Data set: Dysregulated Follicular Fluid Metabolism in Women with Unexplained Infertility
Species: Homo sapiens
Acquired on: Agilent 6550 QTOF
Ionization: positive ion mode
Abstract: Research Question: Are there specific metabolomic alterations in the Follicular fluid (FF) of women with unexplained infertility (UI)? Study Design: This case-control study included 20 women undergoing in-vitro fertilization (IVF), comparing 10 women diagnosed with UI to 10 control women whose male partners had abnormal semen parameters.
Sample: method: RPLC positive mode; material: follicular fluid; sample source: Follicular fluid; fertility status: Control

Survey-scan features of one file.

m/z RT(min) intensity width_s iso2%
435.3760 10.30 3.5e4 20 -
405.3666 10.30 3.3e4 50 -
274.2700 10.30 3.1e4 96 -
523.4309 10.30 3.1e4 20 -
545.4098 10.30 2.8e4 20 -
119.0837 10.30 2.3e4 41 -
547.4272 10.30 2.3e4 23 -
645.4878 10.30 1.8e4 23 -
654.5237 10.30 1.7e4 20 -
529.4181 10.30 1.7e4 26 -
470.4129 10.30 1.7e4 18 -
617.3769 10.30 1.5e4 20 -
640.5441 10.35 4.3e5 17 -
617.4679 10.35 1.7e5 17 -
638.5276 10.35 1.1e5 23 -
368.4197 10.35 7.3e4 20 -
595.4895 10.35 5.3e4 19 -
614.5271 10.35 5.2e4 22 -
592.4832 10.35 4.8e4 11 -
564.4368 10.35 4.1e4 32 -
612.5116 10.35 3.7e4 23 -
475.2908 10.35 3.7e4 20 -
417.3666 10.35 3.2e4 20 -
636.5110 10.35 2.8e4 23 -
538.4184 10.35 2.5e4 26 -
626.5269 10.35 2.5e4 11 -
480.4339 10.35 2.4e4 17 -
435.3414 10.35 2.1e4 19 -
584.2541 10.35 2.1e4 23 -
391.3527 10.35 2.1e4 32 -
297.2369 10.35 2.0e4 23 -
549.4456 10.35 1.9e4 23 -
403.3509 10.35 1.7e4 30 -
610.4959 10.35 1.7e4 15 -
277.2118 10.35 1.7e4 28 -
589.4371 10.35 1.6e4 26 -
484.4671 10.40 1.2e6 17 5
642.5598 10.40 5.3e5 17 8
619.4844 10.40 2.7e5 17 -
299.1351 10.40 1.9e5 26 -
577.4757 10.40 1.7e5 22 -
585.2637 10.40 1.7e5 26 7
279.2279 10.40 1.3e5 25 -
575.4597 10.40 1.1e5 20 -
557.4494 10.40 7.8e4 20 -
281.2433 10.40 7.1e4 17 -
579.4892 10.40 5.9e4 20 -
594.4969 10.40 4.2e4 19 -
573.4429 10.40 4.1e4 20 -
263.2329 10.40 3.7e4 19 -
383.3260 10.40 2.9e4 29 -
628.5413 10.40 2.8e4 17 -
570.4990 10.40 2.1e4 25 25
251.1965 10.40 2.0e4 26 -
419.3816 10.40 1.9e4 26 -
423.4610 10.40 1.8e4 17 -
245.2225 10.40 1.8e4 20 -
253.2486 10.40 1.7e4 17 -
482.4493 10.40 1.5e4 19 -
620.5150 10.44 2.5e5 17 -
609.2737 10.44 2.0e5 42 6
559.4651 10.44 1.2e5 20 -
596.5156 10.44 9.8e4 17 -
369.3465 10.44 7.7e4 23 -
533.4496 10.44 6.2e4 17 19
597.4406 10.44 4.0e4 20 -
385.3407 10.44 3.3e4 17 -
551.3214 10.44 2.9e4 17 -
551.4611 10.44 2.4e4 14 -
596.3792 10.44 2.2e4 17 -
426.4605 10.44 1.6e4 17 -
541.4532 10.44 1.6e4 26 -
622.5327 10.49 2.0e5 17 -
647.5043 10.49 9.3e4 20 13
561.4800 10.49 7.2e4 23 11
599.4568 10.49 3.9e4 20 -
616.5411 10.49 2.8e4 23 -
695.5015 10.49 1.9e4 20 -
673.5206 10.54 2.4e5 17 -
590.4476 10.54 8.9e4 20 -
624.5468 10.54 8.2e4 17 27
598.5310 10.54 5.7e4 20 14
884.5959 10.54 3.7e4 17 16
862.6140 10.54 3.6e4 17 15
682.5538 10.54 2.5e4 12 21
670.4652 10.54 2.2e4 23 -
601.4714 10.54 1.9e4 20 -
518.4840 10.54 1.8e4 14 -
585.4236 10.54 1.8e4 12 -
512.4987 10.58 6.3e6 21 6
531.4018 10.58 1.2e5 15 9
429.3672 10.58 9.7e4 26 -
430.3730 10.58 7.6e4 18 -
556.5133 10.58 3.3e4 18 -
544.4527 10.58 2.2e4 15 -
661.5193 10.58 2.0e4 23 -
700.5585 10.58 1.7e4 12 -
592.4610 10.64 1.1e5 15 -
520.5019 10.64 8.7e4 17 8
697.5168 10.64 6.2e4 17 -
